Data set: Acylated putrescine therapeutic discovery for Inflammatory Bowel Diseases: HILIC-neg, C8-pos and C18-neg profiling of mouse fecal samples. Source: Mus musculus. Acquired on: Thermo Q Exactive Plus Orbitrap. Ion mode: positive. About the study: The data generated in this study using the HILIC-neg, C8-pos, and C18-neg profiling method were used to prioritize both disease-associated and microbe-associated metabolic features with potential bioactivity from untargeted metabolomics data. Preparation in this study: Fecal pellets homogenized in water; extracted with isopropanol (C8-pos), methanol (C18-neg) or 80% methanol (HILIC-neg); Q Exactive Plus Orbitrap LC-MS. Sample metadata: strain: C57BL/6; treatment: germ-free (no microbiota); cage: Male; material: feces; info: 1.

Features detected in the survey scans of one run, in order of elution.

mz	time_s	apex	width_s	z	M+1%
947.747	720	1.9e5	4	1	65
647.575	721	2.9e5	4	-	-
853.799	721	2.8e5	6	-	-
817.708	723	2.3e5	4	1	53
839.689	723	2.1e5	3	1	59
838.786	723	4.8e5	5	1	57
843.742	723	1.9e5	6	1	65
897.731	724	9.3e5	4	1	58
670.641	725	1.8e5	4	-	-
673.590	726	9.8e5	4	1	53
370.355	726	5.5e5	5	1	12
768.724	728	7.2e5	7	1	66
741.595	728	2.0e5	3	1	57
734.681	728	5.8e5	4	1	52
1054.298	729	3.7e5	4	1	103
923.747	730	7.8e5	5	-	-
854.811	730	3.4e5	7	1	58
912.688	730	3.2e5	6	1	63
761.576	730	1.9e5	5	1	67
665.624	730	1.8e5	5	-	-
715.579	731	7.7e5	5	1	52
688.609	731	6.8e5	5	-	-
924.750	731	5.2e5	5	1	39
385.383	731	2.3e5	4	-	-
677.623	731	2.3e5	5	1	49
890.891	731	2.0e5	4	1	77
656.635	732	2.0e5	5	1	45
661.590	733	3.1e5	5	1	51
890.819	733	2.6e5	4	1	61
852.802	734	9.4e5	4	1	58
857.758	734	3.8e5	5	1	55
942.850	735	2.0e5	5	-	-
713.621	735	7.4e5	5	1	54
935.796	735	2.3e5	4	1	28
933.789	736	1.0e6	4	1	68
853.705	739	1.0e6	5	1	56
431.352	739	7.1e5	4	1	31
869.678	739	2.2e5	4	1	55
852.697	739	2.6e5	5	-	-
883.773	740	6.8e5	5	1	60
842.775	740	2.5e5	4	1	68
847.731	740	2.5e5	4	-	-
954.849	740	2.1e5	6	1	63
710.681	743	7.2e5	4	1	56
399.400	743	4.4e5	4	1	40
717.595	743	4.3e5	4	1	45
679.639	743	3.7e5	4	1	49
684.666	744	2.4e5	4	-	-
670.650	744	7.4e5	5	1	49
910.792	745	9.1e5	5	1	33
848.749	745	2.2e5	3	1	63
918.849	745	3.1e5	5	1	66
925.763	746	2.1e5	4	-	-
722.681	748	3.2e5	5	-	-
727.637	748	4.3e5	5	1	56
723.686	749	1.8e5	5	1	34
914.705	750	2.3e5	5	1	53
930.850	751	1.0e6	4	1	62
935.805	751	5.8e5	5	1	72
689.622	751	2.2e5	5	1	53
880.834	755	4.3e5	5	-	-
881.837	756	2.7e5	6	-	-
885.789	756	2.5e5	5	1	66
956.865	758	4.0e5	5	1	79
677.621	758	2.4e5	5	-	-
961.820	758	3.0e5	4	1	69
925.815	759	2.8e5	4	-	-
920.860	759	4.6e5	5	1	75
926.819	760	2.0e5	4	-	-
906.850	761	3.0e5	5	1	68
911.805	761	2.1e5	4	1	50
399.399	764	1.9e5	4	-	-
703.637	764	4.9e5	5	1	65
698.683	764	3.5e5	4	1	58
296.921	766	3.5e5	251	-	-
932.865	768	4.4e5	5	1	75
937.821	768	3.6e5	4	1	67
922.875	769	6.5e5	4	1	73
927.830	769	4.0e5	5	1	71
298.199	770	1.8e5	153	-	-
397.383	771	2.6e5	8	-	-
959.885	774	1.8e5	5	1	40
963.837	775	1.8e5	6	-	-
958.881	775	2.4e5	6	-	-
381.298	775	3.0e5	124	-	-
306.277	777	7.1e5	121	-	-
908.865	779	1.8e5	7	1	63
278.246	780	4.2e5	121	-	-
353.266	781	4.2e5	134	-	-
409.383	782	2.1e5	8	1	32
984.896	782	1.9e5	5	-	-
408.309	783	7.2e5	137	-	-
413.266	783	2.3e5	107	-	-
361.327	785	7.5e5	122	-	-
258.206	788	7.9e5	358	-	-
694.744	789	1.8e5	5	-	-
280.188	790	3.1e5	133	-	-
315.337	793	2.5e5	147	-	-
960.897	794	2.3e5	5	1	69
297.223	794	2.3e5	128	-	-
376.297	795	2.7e5	109	-	-
916.797	795	1.9e5	5	-	-
910.838	796	4.3e5	5	1	74
915.794	796	2.6e5	5	-	-
486.868	797	1.8e5	87	-	-
417.369	800	4.9e5	161	-	-
993.877	801	4.6e5	5	-	-
988.921	802	6.1e5	5	1	86
994.880	802	3.5e5	5	1	43
434.017	805	1.8e5	99	-	-
226.952	806	1.8e5	106	-	-
232.928	807	2.5e5	113	-	-
237.010	807	1.8e5	121	-	-
258.944	809	2.7e5	107	-	-
330.068	810	3.0e5	104	-	-
436.906	810	1.8e5	73	-	-
270.243	810	2.5e5	193	-	-
409.383	810	3.0e5	7	-	-
418.880	812	4.7e5	103	-	-
366.030	812	3.4e5	123	-	-
409.312	812	1.9e5	121	-	-
990.938	813	8.9e5	4	1	74
995.893	813	5.9e5	5	-	-
356.910	813	2.3e5	117	-	-
316.053	813	2.2e5	129	-	-
997.900	813	1.9e5	4	-	-
350.893	813	8.1e5	118	-	-
996.896	814	5.0e5	4	-	-
245.132	815	2.0e5	126	-	-
246.944	816	5.3e5	125	-	-
462.906	817	1.8e5	89	-	-
344.876	818	3.8e5	84	-	-
294.920	818	2.7e5	74	-	-
298.042	819	7.3e5	132	-	-
504.893	819	2.1e5	89	-	-
370.388	819	4.7e5	150	-	-
394.919	819	2.1e5	85	-	-
288.922	820	1.1e6	139	-	-
220.934	820	8.0e5	150	-	-
412.863	820	3.6e5	88	-	-
252.046	820	3.1e5	111	-	-
442.922	820	2.6e5	81	-	-
480.851	820	2.5e5	78	-	-
238.067	820	6.6e5	121	-	-
326.931	820	3.8e5	109	-	-
332.948	824	2.9e5	131	-	-
573.407	827	1.8e5	120	-	-
264.961	827	2.9e5	109	-	-
222.995	829	5.2e5	91	-	-
257.267	843	4.9e5	310	-	-
227.183	846	3.5e5	335	-	-
409.383	848	3.3e5	10	-	-
1056.985	858	8.9e5	6	1	85
1061.939	858	2.1e5	9	1	91
344.876	864	2.1e5	6	1	6
228.933	865	4.3e5	8	1	6
282.905	865	4.3e5	7	1	6
350.892	865	2.1e5	8	-	-
296.921	866	2.8e5	9	-	-
